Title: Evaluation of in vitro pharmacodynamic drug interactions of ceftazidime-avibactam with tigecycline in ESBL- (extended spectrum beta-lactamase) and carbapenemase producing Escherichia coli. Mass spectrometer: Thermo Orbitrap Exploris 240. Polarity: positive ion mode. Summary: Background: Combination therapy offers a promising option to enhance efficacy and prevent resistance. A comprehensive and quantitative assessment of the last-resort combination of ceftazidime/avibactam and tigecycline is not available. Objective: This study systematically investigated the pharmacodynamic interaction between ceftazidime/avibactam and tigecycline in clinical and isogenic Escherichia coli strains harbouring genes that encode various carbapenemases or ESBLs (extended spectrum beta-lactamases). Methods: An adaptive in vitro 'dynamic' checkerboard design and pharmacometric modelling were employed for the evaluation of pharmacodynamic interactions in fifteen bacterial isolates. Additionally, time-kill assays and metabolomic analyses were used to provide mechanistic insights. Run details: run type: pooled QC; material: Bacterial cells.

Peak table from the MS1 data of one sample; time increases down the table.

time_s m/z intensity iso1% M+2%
383 200.103 1.4e6 - -
383 215.146 1.2e6 - -
383 472.276 9.6e5 - -
383 157.097 8.8e5 - -
383 86.095 6.4e5 - -
383 102.055 5.8e5 - -
383 645.418 5.5e5 38 -
383 197.128 5.3e5 - -
384 382.194 5.3e6 16 -
384 719.417 4.2e6 36 9
384 574.344 3.2e6 31 8
384 380.192 2.2e6 27 -
384 741.399 1.2e6 35 -
384 638.338 1.2e6 38 -
384 212.037 9.0e5 - -
384 288.191 8.8e5 19 -
384 361.210 7.4e5 - -
384 757.373 6.2e5 48 -
384 675.391 5.5e5 53 -
384 233.143 1.8e6 - -
384 592.354 9.6e5 37 -
384 233.159 6.5e5 - -
385 281.149 3.9e6 14 -
385 74.060 2.1e6 - -
385 444.245 9.6e5 41 -
385 74.059 7.9e5 - -
385 442.237 5.5e5 - -
386 187.144 4.4e6 13 -
386 255.131 3.3e6 12 -
386 234.146 1.9e6 - -
386 126.077 1.6e6 - -
386 271.105 1.2e6 - -
386 397.255 7.4e5 23 -
386 238.107 6.3e5 - -
386 465.291 5.8e5 - -
386 402.234 5.1e5 - -
386 358.160 4.9e5 - -
387 366.202 1.3e6 23 -
387 90.055 1.1e6 - -
387 499.276 1.1e6 - -
387 488.253 7.0e5 38 -
388 530.318 6.5e5 - -
389 392.185 5.7e6 18 5
389 215.143 1.5e6 - -
389 97.076 6.0e5 - -
389 571.308 5.1e5 - -
391 118.083 8.3e5 - -
392 521.271 1.5e6 24 -
392 346.197 1.3e6 18 -
392 456.245 1.2e6 20 -
392 313.121 8.1e5 - -
392 419.250 7.5e5 26 -
392 387.260 7.2e5 28 -
393 148.097 1.3e6 - -
393 462.232 8.2e5 25 -
393 478.206 4.9e5 - -
394 376.186 2.0e6 22 -
394 416.179 8.6e5 25 -
394 199.108 7.8e5 - -
394 598.318 7.4e5 - -
395 331.197 3.9e6 14 -
395 412.182 1.8e6 18 -
395 76.094 1.5e6 - -
395 432.153 7.9e5 - -
395 369.153 7.3e5 - -
395 241.154 6.7e5 - -
395 175.107 5.1e5 - -
396 214.155 1.0e6 - -
397 245.161 1.8e6 - -
397 448.276 1.8e6 22 -
397 529.261 9.7e5 21 -
397 455.250 9.5e5 24 -
397 353.179 6.9e5 - -
397 529.297 3.4e6 21 4
397 83.049 1.3e6 - -
397 435.281 1.1e6 15 -
397 403.255 9.7e5 - -
397 173.128 9.4e5 - -
397 460.276 6.4e5 - -
397 646.376 6.2e5 - -
397 82.065 5.3e5 - -
398 421.265 2.6e6 21 -
398 518.318 1.4e6 28 -
398 405.155 7.6e5 - -
398 554.337 5.7e5 - -
398 500.307 5.4e5 - -
399 130.086 5.8e6 6 -
399 326.168 3.1e6 19 -
399 342.142 2.4e6 20 -
399 308.158 1.3e6 - -
399 245.149 9.8e5 - -
399 324.132 9.5e5 - -
399 477.291 6.4e5 - -
399 401.203 6.3e5 - -
399 589.354 5.6e5 - -
399 340.184 5.0e5 - -
400 123.103 4.2e6 - -
400 300.203 4.1e6 16 -
400 359.144 1.4e6 - -
400 401.155 1.2e6 - -
